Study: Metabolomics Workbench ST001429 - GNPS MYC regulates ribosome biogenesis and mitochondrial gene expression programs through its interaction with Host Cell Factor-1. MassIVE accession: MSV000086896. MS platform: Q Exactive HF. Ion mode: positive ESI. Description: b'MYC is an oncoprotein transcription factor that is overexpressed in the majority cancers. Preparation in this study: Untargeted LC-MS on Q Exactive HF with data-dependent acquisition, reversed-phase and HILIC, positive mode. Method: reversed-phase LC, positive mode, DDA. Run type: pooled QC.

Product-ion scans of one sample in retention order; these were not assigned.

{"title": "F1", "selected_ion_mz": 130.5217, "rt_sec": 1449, "ms2": [[74.0965, 100], [57.0702, 82], [85.0066, 30], [59.9834, 23]]}

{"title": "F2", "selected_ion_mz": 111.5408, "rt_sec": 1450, "ms2": [[88.0043, 100], [89.0020, 47], [97.0097, 28], [98.0073, 12], [78.9989, 7], [79.9967, 4]]}

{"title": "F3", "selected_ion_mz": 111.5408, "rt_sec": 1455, "ms2": [[88.0043, 100], [89.0020, 48], [97.0096, 30], [98.0073, 15], [78.9991, 5]]}

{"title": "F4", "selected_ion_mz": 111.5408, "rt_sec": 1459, "ms2": [[88.0043, 100], [89.0020, 44], [97.0097, 26], [98.0073, 13], [78.9989, 5]]}

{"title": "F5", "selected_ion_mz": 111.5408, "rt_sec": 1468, "ms2": [[88.0043, 100], [89.0021, 44], [97.0096, 30], [98.0073, 12], [78.9990, 4]]}

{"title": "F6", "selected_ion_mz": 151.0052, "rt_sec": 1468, "ms2": [[128.0195, 100], [68.9522, 98], [106.9763, 71], [110.0089, 48], [118.9841, 41], [97.9709, 36], [123.9648, 32], [100.0241, 29], [109.9785, 27], [89.0597, 25], [115.9816, 22], [51.0128, 18], [128.0296, 17]]}

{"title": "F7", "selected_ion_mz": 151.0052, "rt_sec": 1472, "ms2": [[68.9523, 100], [128.0190, 96], [106.9763, 68], [97.9713, 36], [123.9648, 35], [100.0246, 33], [82.0141, 32], [118.9837, 29], [88.9656, 29], [115.9813, 25], [110.0090, 23], [82.9167, 17]]}

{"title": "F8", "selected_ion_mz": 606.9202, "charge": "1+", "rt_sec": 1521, "ms2": [[136.0619, 100], [560.9127, 19], [164.0574, 11], [330.8450, 6], [303.9032, 5], [475.8811, 5], [87.9565, 5], [205.8935, 5], [60.0058, 5], [70.9765, 4], [163.8705, 4]]}

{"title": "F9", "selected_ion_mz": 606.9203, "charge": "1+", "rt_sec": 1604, "ms2": [[136.0618, 100], [560.9137, 16], [164.0575, 13], [578.9283, 6], [97.0293, 5], [157.8189, 4], [58.9618, 4]]}

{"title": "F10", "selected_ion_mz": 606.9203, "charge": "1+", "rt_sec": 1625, "ms2": [[136.0620, 100], [560.9138, 16], [164.0576, 9], [475.8833, 9], [237.8562, 6], [358.1458, 6], [51.9434, 6], [66.0476, 6], [63.9346, 5]]}

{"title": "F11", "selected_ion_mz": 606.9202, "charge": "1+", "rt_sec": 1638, "ms2": [[136.0620, 100], [560.9113, 13], [164.0562, 10], [330.8464, 7], [83.9697, 5], [578.9182, 5], [303.9184, 5], [171.8526, 4]]}

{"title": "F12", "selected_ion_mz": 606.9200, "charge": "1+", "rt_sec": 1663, "ms2": [[136.0620, 100], [560.9122, 11], [578.9195, 8], [475.8765, 6]]}
